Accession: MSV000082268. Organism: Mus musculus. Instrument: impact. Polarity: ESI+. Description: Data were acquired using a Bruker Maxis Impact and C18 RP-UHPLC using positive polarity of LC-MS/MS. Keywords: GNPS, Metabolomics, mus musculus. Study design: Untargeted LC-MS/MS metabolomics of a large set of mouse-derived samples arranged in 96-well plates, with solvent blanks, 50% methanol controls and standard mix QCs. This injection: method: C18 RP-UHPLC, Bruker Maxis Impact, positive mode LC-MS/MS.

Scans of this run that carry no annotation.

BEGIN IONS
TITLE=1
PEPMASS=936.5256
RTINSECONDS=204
129.103 102
147.078 70
173.130 178
201.125 141
216.099 49
226.121 177
354.217 232
355.221 41
357.217 77
425.254 117
503.252 51
524.324 160
525.330 40
622.814 46
730.418 109
731.421 49
732.439 234
732.941 175
733.443 89
781.973 298
782.476 269
782.977 113
783.478 47
843.501 142
844.503 60
884.475 75
884.977 63
936.524 999
END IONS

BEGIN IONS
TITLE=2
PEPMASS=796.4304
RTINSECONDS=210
101.071 39
136.076 67
182.083 32
183.150 296
211.145 221
242.152 66
247.109 35
249.161 122
277.157 129
292.131 306
293.116 289
294.119 50
310.142 440
311.145 70
339.205 481
340.208 94
374.211 82
423.228 52
502.269 42
503.256 45
520.281 999
521.284 303
522.286 53
615.354 38
796.430 86
END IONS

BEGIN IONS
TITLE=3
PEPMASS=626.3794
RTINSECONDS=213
84.081 92
129.102 999
130.105 81
136.076 80
183.150 80
185.165 58
212.141 117
230.150 691
231.156 105
233.130 180
239.152 61
256.166 215
261.125 254
294.183 61
311.209 195
329.219 647
330.222 105
360.194 86
369.251 155
405.731 57
414.305 57
434.242 75
442.304 171
499.268 106
516.295 85
623.035 289
624.037 78
626.380 180
END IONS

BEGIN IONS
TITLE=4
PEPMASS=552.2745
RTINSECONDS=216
84.044 37
101.070 55
119.048 42
136.075 999
137.078 97
141.066 42
165.054 132
182.081 180
183.149 238
184.151 30
197.128 38
211.144 148
230.113 35
247.107 87
268.165 153
269.125 37
292.128 100
293.113 150
299.138 535
300.142 106
327.134 263
328.137 62
351.203 115
369.214 54
386.240 30
426.202 46
497.273 32
END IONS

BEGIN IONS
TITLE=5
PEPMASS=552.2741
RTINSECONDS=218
70.065 46
84.044 49
86.097 38
101.070 37
129.102 34
136.075 999
137.078 91
141.065 39
165.053 97
182.081 143
183.149 229
197.127 42
211.144 134
247.107 90
254.149 34
268.165 126
269.124 36
269.169 33
292.131 98
293.115 119
299.138 434
300.143 80
327.134 231
328.136 50
351.202 124
369.218 50
386.242 32
426.202 41
END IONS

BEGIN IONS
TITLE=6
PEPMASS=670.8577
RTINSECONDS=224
110.072 119
120.081 160
136.076 927
183.150 99
199.109 131
217.135 999
218.138 198
227.104 139
235.145 642
236.149 112
245.130 422
252.111 180
261.127 123
263.141 319
337.225 201
358.200 321
365.219 116
417.730 383
418.231 229
470.238 293
471.242 93
474.287 108
502.280 167
539.792 439
540.294 308
540.792 102
616.325 106
621.325 137
END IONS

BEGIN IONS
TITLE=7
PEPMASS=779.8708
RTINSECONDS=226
70.064 55
120.080 88
136.074 258
157.096 128
166.085 112
167.082 33
183.148 92
185.091 257
211.143 70
235.143 274
236.146 40
253.117 206
263.138 126
268.164 66
332.159 66
350.169 999
351.172 226
360.190 35
369.212 78
386.237 39
421.205 82
479.258 46
497.270 123
498.271 38
632.338 42
660.332 83
759.400 35
761.381 35
END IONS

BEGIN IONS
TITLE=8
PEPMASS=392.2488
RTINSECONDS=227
86.095 146
120.078 999
121.081 88
233.161 260
234.164 35
245.182 71
END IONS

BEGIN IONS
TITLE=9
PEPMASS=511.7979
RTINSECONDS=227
70.064 269
72.079 118
86.095 435
112.085 89
136.073 748
185.162 962
186.165 100
213.156 112
233.125 999
234.128 153
235.140 319
239.146 345
261.119 639
262.121 110
263.135 184
275.147 170
295.160 149
321.152 94
349.181 92
402.208 208
405.723 712
406.225 428
406.727 89
419.234 133
434.233 305
437.243 177
451.259 165
499.257 139
END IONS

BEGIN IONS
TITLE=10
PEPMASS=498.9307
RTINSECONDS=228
70.064 80
84.079 41
120.078 999
121.081 94
129.100 310
141.099 141
169.094 153
186.120 169
199.105 131
217.130 277
218.133 44
219.145 387
220.149 62
227.099 250
240.130 37
245.124 112
247.140 160
258.141 87
276.151 60
318.176 43
326.166 107
333.187 47
374.166 40
404.244 39
461.265 98
462.228 51
467.249 73
467.748 41
END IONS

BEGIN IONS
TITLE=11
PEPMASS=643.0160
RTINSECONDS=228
86.095 142
101.069 101
127.084 94
136.073 999
137.076 94
155.079 300
175.116 175
181.094 90
183.146 298
211.141 202
240.167 131
249.156 593
250.159 124
256.141 86
266.109 164
268.161 232
277.150 153
292.125 96
310.207 126
339.234 109
351.197 301
367.229 96
379.191 146
399.161 88
464.748 222
465.249 125
478.259 95
530.333 230
END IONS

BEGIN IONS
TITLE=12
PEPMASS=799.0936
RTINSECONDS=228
86.095 147
120.078 273
166.083 351
169.130 273
185.162 444
197.125 183
213.156 235
226.114 272
233.124 320
233.162 215
237.120 198
244.089 140
261.121 189
261.156 283
266.119 120
279.129 999
280.135 155
310.209 119
354.208 206
414.231 344
425.243 166
436.223 294
445.221 118
524.311 181
539.243 213
540.244 130
623.303 116
736.862 120
END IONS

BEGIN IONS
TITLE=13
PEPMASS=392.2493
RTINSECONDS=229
86.095 165
120.078 999
121.081 86
233.161 167
245.182 50
END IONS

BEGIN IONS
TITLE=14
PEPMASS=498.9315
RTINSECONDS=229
70.064 90
84.079 59
120.078 999
121.082 108
129.100 307
141.100 126
169.094 127
186.121 158
199.105 154
217.130 246
218.133 49
219.145 386
220.149 59
227.099 248
228.102 39
240.131 39
245.124 93
247.140 148
258.141 73
276.152 60
316.163 37
318.176 37
326.166 96
333.186 42
374.164 40
461.264 72
462.231 45
467.249 63
END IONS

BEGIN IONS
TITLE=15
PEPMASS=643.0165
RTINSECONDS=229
86.094 227
101.069 155
120.079 100
127.084 111
136.073 999
137.075 116
155.079 346
175.116 169
183.146 360
211.141 277
240.167 127
249.156 649
250.160 111
256.140 110
266.109 204
268.162 259
277.149 154
292.125 118
310.207 126
339.233 100
351.198 320
367.229 124
379.192 139
399.160 112
464.746 276
465.252 116
478.259 120
530.331 264
END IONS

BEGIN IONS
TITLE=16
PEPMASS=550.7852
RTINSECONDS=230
70.064 116
120.079 47
127.084 35
133.058 97
136.073 397
137.075 44
155.079 301
156.081 37
183.146 234
213.084 162
217.131 229
230.110 999
231.113 107
235.141 196
240.167 88
245.125 182
246.127 31
252.131 194
263.135 113
302.147 40
337.219 387
338.223 104
360.186 39
365.214 239
366.216 54
399.198 101
400.197 33
484.285 45
END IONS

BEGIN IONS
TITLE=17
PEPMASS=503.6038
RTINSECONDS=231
70.064 94
84.079 40
103.052 39
120.079 999
121.081 99
129.101 238
141.100 123
144.099 53
169.095 115
171.109 40
186.121 114
199.104 120
217.094 41
217.129 232
219.146 370
220.149 52
227.100 214
245.126 105
247.141 154
262.115 74
272.158 94
290.168 47
318.177 46
326.169 79
333.187 58
474.256 71
474.758 45
475.277 81
END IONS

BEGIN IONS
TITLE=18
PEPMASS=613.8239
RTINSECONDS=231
86.095 136
120.079 225
129.099 91
136.074 226
155.079 166
156.075 319
157.132 108
173.126 789
174.128 94
183.147 175
201.120 999
202.123 102
217.130 197
219.146 106
245.125 161
252.132 96
300.190 311
337.221 296
365.215 251
366.209 227
393.236 117
423.226 99
460.246 93
478.255 111
518.248 97
520.282 708
521.285 168
536.254 161
END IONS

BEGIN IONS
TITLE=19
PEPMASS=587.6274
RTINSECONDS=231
70.064 231
102.052 108
110.069 353
115.084 117
120.078 208
129.100 413
136.072 241
169.130 328
180.099 340
181.099 97
197.126 178
217.130 205
226.152 358
233.124 115
245.125 139
248.146 96
261.118 101
266.157 251
277.151 999
278.152 149
312.150 102
326.166 121
377.187 161
385.680 89
387.251 130
395.193 139
526.238 197
580.790 84
END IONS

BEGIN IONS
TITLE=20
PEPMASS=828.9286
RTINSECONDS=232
136.073 999
155.079 160
181.094 613
183.146 164
211.141 124
227.099 137
268.161 206
275.099 199
283.140 130
292.125 557
293.128 128
311.134 172
339.234 105
349.145 266
351.200 171
358.191 577
367.229 152
379.193 114
478.257 111
489.260 158
521.255 116
527.216 107
654.859 106
683.368 147
683.872 146
772.388 548
773.391 240
828.929 728
END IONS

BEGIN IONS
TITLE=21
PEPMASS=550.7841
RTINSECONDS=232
70.065 125
86.094 135
104.052 88
120.078 205
129.098 137
136.073 684
155.079 474
159.087 93
181.094 133
183.145 599
184.148 157
205.094 125
211.140 158
213.084 184
217.129 191
230.110 999
231.113 114
235.142 242
240.168 175
245.122 180
252.131 226
263.135 226
292.124 96
337.219 473
338.222 111
344.177 106
365.214 209
399.196 180
END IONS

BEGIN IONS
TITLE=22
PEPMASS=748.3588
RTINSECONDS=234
104.051 75
175.104 48
183.146 460
184.149 49
185.089 122
188.067 44
203.099 108
205.094 113
211.140 482
212.143 70
229.096 33
314.112 65
316.128 131
318.176 210
319.179 42
334.138 47
342.180 98
415.227 999
416.230 281
417.233 32
431.188 97
516.276 39
544.271 75
546.265 149
547.268 48
748.358 103
END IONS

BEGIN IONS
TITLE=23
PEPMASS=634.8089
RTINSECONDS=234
70.064 72
86.095 36
120.078 34
136.073 63
228.131 87
229.090 43
233.124 111
243.105 82
246.117 33
261.119 48
279.130 999
280.132 178
340.120 45
342.173 60
357.147 96
359.198 67
390.171 57
442.188 33
470.228 76
487.184 41
504.212 73
600.267 57
617.294 97
618.298 31
END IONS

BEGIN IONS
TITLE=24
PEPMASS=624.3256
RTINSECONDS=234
116.068 35
217.078 32
477.981 45
539.997 110
558.008 39
622.019 999
END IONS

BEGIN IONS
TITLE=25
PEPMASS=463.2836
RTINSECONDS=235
86.095 201
120.078 999
121.081 91
132.099 32
191.114 862
192.118 112
219.109 356
220.112 51
233.161 105
245.181 200
246.184 33
261.154 32
END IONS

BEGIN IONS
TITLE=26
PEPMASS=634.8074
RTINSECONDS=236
70.063 65
86.095 72
120.077 50
136.073 107
228.129 87
229.089 65
233.124 133
243.103 87
246.113 43
261.120 74
279.129 999
280.131 201
323.091 40
325.146 35
340.119 57
342.170 64
357.146 114
359.197 80
390.168 78
442.185 41
453.200 37
459.189 38
470.228 109
504.211 63
539.238 37
572.272 48
600.267 60
617.293 113
END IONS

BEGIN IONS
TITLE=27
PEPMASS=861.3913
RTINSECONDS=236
70.064 36
120.078 39
136.073 187
157.094 110
166.082 57
183.146 51
185.089 235
211.140 35
253.113 165
268.160 41
299.134 402
300.137 77
327.128 513
328.132 113
332.155 47
350.165 999
351.168 219
352.171 30
369.206 60
421.201 88
426.195 157
427.198 42
497.263 88
660.322 64
794.396 31
END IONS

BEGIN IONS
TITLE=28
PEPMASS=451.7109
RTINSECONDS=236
70.063 89
84.042 36
86.095 117
102.052 54
119.046 50
120.078 527
121.081 38
132.099 141
136.073 999
137.075 87
169.094 50
197.125 54
199.104 158
207.109 630
208.112 96
227.098 157
235.103 397
236.106 67
243.130 102
283.138 195
311.133 52
332.155 39
340.179 41
358.190 79
382.170 99
430.249 37
END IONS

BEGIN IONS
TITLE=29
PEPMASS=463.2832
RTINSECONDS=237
86.094 210
120.078 999
121.081 82
132.099 34
191.114 774
192.117 106
219.108 287
220.112 46
233.160 88
245.181 170
END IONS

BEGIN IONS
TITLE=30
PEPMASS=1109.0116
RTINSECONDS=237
183.146 160
184.104 56
205.093 53
211.140 236
212.099 392
309.150 64
316.144 106
318.175 79
394.237 51
413.196 70
415.227 959
416.230 219
422.232 123
527.235 112
546.264 106
624.287 59
737.368 95
845.395 125
845.896 105
846.397 54
950.941 479
951.443 427
951.943 252
952.444 120
1006.467 59
1006.968 56
1007.474 67
1109.011 999
END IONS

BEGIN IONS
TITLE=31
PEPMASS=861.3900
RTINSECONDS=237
70.064 36
120.078 54
136.073 207
157.093 99
166.083 56
183.145 57
185.088 245
211.138 31
253.113 161
268.161 52
299.133 428
300.137 90
327.128 557
328.131 117
332.154 45
350.165 999
351.167 227
352.171 39
369.206 58
421.201 81
426.195 141
427.198 43
479.254 37
497.262 95
523.246 33
660.321 57
761.370 31
END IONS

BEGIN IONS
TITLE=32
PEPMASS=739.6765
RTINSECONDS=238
70.064 59
86.095 140
146.056 118
157.058 40
159.088 194
167.078 75
175.067 41
183.146 333
184.105 113
184.149 48
188.067 999
189.070 129
203.062 113
205.093 414
206.097 59
211.140 200
212.099 462
213.105 56
309.150 52
316.142 87
318.177 95
394.235 48
413.194 47
415.226 244
416.230 69
422.234 70
527.238 39
678.310 39
END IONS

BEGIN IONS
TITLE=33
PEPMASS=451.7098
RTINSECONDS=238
70.062 63
86.095 131
119.049 58
120.078 625
121.081 67
132.100 94
135.115 56
136.072 999
137.074 156
147.111 74
157.097 60
169.095 62
185.127 98
187.146 74
199.103 166
207.110 400
214.125 64
227.099 64
235.104 390
236.107 68
243.129 115
253.191 81
269.187 78
283.139 137
287.193 56
299.226 59
382.166 83
433.323 96
END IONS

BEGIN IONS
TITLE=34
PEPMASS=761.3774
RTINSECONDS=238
120.078 398
159.109 328
212.135 272
226.114 247
244.125 681
269.101 490
278.144 249
295.135 352
296.155 254
323.165 569
363.170 287
380.164 447
392.186 999
395.219 270
397.157 470
410.195 491
485.232 480
485.732 302
623.799 233
640.353 503
673.326 475
674.333 237
682.337 441
682.838 265
747.856 347
748.355 353
748.859 247
759.322 260
END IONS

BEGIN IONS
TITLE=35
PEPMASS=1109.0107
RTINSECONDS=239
86.094 56
183.145 198
184.105 67
205.093 53
211.140 297
212.098 464
213.101 56
309.148 66
316.145 123
318.177 82
413.196 80
415.226 999
416.229 271
422.231 137
462.256 94
480.269 55
527.235 111
546.266 78
624.287 68
737.367 87
845.396 110
845.897 83
950.940 415
951.441 310
951.941 195
952.442 95
1007.472 63
1109.011 573
END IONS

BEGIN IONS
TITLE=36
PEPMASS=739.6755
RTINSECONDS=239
70.063 47
129.098 35
166.082 94
167.078 71
185.089 119
188.066 54
209.088 69
217.129 219
218.131 39
226.151 226
233.091 239
245.124 124
261.085 113
263.133 999
264.137 154
326.165 73
358.137 40
374.164 37
389.211 86
489.225 43
585.328 42
588.291 52
610.809 100
611.311 51
633.329 80
686.373 40
714.368 136
715.370 59
END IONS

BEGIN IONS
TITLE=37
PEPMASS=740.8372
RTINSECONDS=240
70.063 66
129.097 39
166.081 88
167.076 90
181.090 41
185.085 140
197.121 35
209.084 63
217.126 246
218.128 39
226.147 254
233.086 225
245.119 137
261.081 106
263.130 999
264.133 179
326.160 72
358.130 39
374.159 41
389.205 85
392.167 36
585.317 39
588.282 43
610.801 89
611.302 61
633.317 74
714.356 122
715.358 54
END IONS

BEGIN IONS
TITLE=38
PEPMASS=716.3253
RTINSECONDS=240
70.062 140
86.093 102
120.077 150
136.070 496
182.074 111
213.152 109
228.126 171
229.147 186
233.120 999
234.123 175
243.099 163
261.114 506
262.117 109
342.167 147
345.131 373
346.136 102
357.139 168
359.193 123
390.164 116
442.182 858
443.185 244
470.219 181
504.203 110
600.257 136
617.285 233
618.286 92
702.294 101
713.335 119
END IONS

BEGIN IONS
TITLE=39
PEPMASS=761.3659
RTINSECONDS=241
120.076 130
147.071 195
159.106 117
217.125 90
226.110 99
230.105 96
244.120 999
245.122 184
269.097 147
295.130 125
323.160 172
337.212 158
365.206 153
380.158 147
392.179 311
395.215 94
397.151 125
410.189 145
485.223 144
632.795 83
640.344 175
673.316 138
682.327 161
682.827 119
747.845 178
748.347 132
748.847 91
759.308 90
END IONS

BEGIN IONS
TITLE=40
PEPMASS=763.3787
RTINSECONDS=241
120.076 134
147.071 201
159.106 147
187.101 115
230.106 161
231.162 115
244.121 999
245.122 219
269.097 173
295.129 183
323.160 223
337.211 158
365.205 148
380.158 227
392.179 435
393.181 121
395.214 112
397.151 180
410.190 183
485.223 221
485.725 117
640.345 206
673.319 218
682.325 200
682.829 178
747.845 206
748.346 153
759.310 131
END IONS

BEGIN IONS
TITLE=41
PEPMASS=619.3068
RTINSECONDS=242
120.075 846
121.078 74
141.095 97
169.089 135
199.099 109
204.125 172
217.124 335
219.139 999
220.142 148
227.092 440
245.117 214
247.133 564
248.136 93
298.162 59
318.167 90
326.156 356
327.159 65
338.672 72
351.187 264
374.155 89
445.225 83
450.251 123
460.727 166
461.229 91
471.202 76
473.217 110
496.244 98
496.745 65
END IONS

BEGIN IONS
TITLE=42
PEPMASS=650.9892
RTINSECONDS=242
70.062 64
120.075 999
121.078 81
129.096 125
141.095 148
169.089 213
186.114 87
199.099 166
217.124 317
218.126 46
219.139 838
220.142 145
227.092 365
228.094 42
240.123 56
243.123 60
244.082 62
245.117 164
247.133 425
248.136 68
316.151 48
318.167 66
326.156 206
333.178 42
374.153 52
473.218 48
544.934 61
545.270 49
END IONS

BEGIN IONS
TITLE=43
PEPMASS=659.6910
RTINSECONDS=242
86.092 164
101.067 148
129.096 826
130.059 300
132.075 107
132.094 117
159.084 999
160.087 120
200.130 330
204.103 114
231.159 212
242.140 109
298.104 173
315.130 206
425.729 105
439.726 446
440.228 172
496.264 246
496.764 134
539.287 308
539.787 142
540.291 112
552.802 108
595.829 223
596.330 160
616.833 104
652.365 146
652.868 133
END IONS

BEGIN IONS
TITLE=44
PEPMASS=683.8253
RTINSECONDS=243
120.074 835
129.096 173
136.067 84
141.095 77
169.089 228
186.115 171
187.132 80
199.099 205
217.124 297
219.139 999
220.143 161
227.092 495
245.117 194
247.132 714
248.138 90
257.136 96
318.165 147
326.156 241
333.169 149
372.197 205
403.192 93
473.215 88
480.223 142
525.244 158
525.750 113
560.762 199
561.260 102
658.329 76
END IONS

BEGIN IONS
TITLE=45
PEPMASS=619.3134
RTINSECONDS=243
120.076 898
121.079 89
141.097 98
169.091 157
199.101 122
204.127 167
217.126 349
219.141 999
220.144 168
227.095 471
245.120 224
247.135 528
248.138 83
318.170 78
326.160 344
338.675 76
351.191 292
374.159 83
445.230 77
450.255 119
460.732 154
461.235 87
471.207 76
473.223 101
477.972 68
496.248 80
496.750 66
539.987 138
END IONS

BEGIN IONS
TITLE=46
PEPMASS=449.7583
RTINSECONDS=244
70.062 203
72.078 146
84.041 149
86.094 123
120.076 999
126.050 183
130.045 747
147.070 632
167.113 146
169.091 123
169.127 126
171.143 814
172.145 106
195.106 333
197.121 199
199.137 592
200.140 121
217.125 537
218.130 118
219.141 274
245.121 471
247.134 160
260.151 203
298.202 126
342.169 534
343.172 128
358.199 121
427.256 140
END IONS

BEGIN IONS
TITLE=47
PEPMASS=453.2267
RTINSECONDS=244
70.062 200
72.078 81
120.076 999
121.079 150
126.049 78
130.045 348
141.097 88
147.070 209
169.091 126
171.142 238
172.146 117
195.104 128
199.101 177
199.138 204
217.126 639
218.129 116
219.142 353
227.093 147
229.110 105
245.121 333
246.123 82
247.136 256
296.150 73
318.169 118
342.174 133
343.172 79
344.174 193
415.220 90
END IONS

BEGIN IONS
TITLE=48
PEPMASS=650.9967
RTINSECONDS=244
70.062 120
120.076 621
129.098 131
136.071 86
141.096 113
155.075 130
169.091 143
173.123 265
183.142 118
199.101 143
201.117 444
213.080 132
217.126 332
219.141 490
227.096 268
230.105 999
231.108 170
245.121 229
247.135 235
252.127 90
258.100 185
300.181 227
326.161 142
337.212 309
365.207 235
561.321 187
594.305 133
609.321 108
END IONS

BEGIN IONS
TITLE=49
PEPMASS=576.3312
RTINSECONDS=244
70.063 104
86.093 246
127.082 80
155.075 206
183.143 277
211.137 171
231.163 345
254.144 62
283.159 59
313.682 100
317.185 67
331.183 131
342.192 350
342.694 154
356.189 163
356.690 73
390.717 532
391.218 255
404.713 999
405.215 527
405.715 107
410.237 196
447.256 231
447.758 137
461.254 156
461.756 82
467.256 111
564.307 71
END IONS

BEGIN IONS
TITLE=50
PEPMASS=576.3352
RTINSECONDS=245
70.063 160
86.094 335
127.083 124
155.077 278
183.144 339
211.138 196
231.164 385
254.146 82
283.161 74
313.684 123
317.188 84
331.184 120
342.195 430
342.695 165
356.191 200
356.693 80
390.719 515
391.220 264
404.717 999
405.218 554
405.719 119
410.240 217
447.259 236
447.761 131
461.258 164
461.758 112
467.261 158
564.313 92
END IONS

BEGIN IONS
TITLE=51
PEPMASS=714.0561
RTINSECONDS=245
86.093 154
101.068 148
129.098 999
130.061 303
132.077 88
132.097 97
136.072 229
159.087 998
160.089 136
187.082 136
200.134 305
204.107 130
207.107 141
231.164 310
242.142 96
298.111 237
315.138 244
363.194 118
439.733 128
496.273 95
503.780 136
556.800 90
620.827 473
621.328 299
621.830 139
677.367 421
677.869 342
678.371 188
END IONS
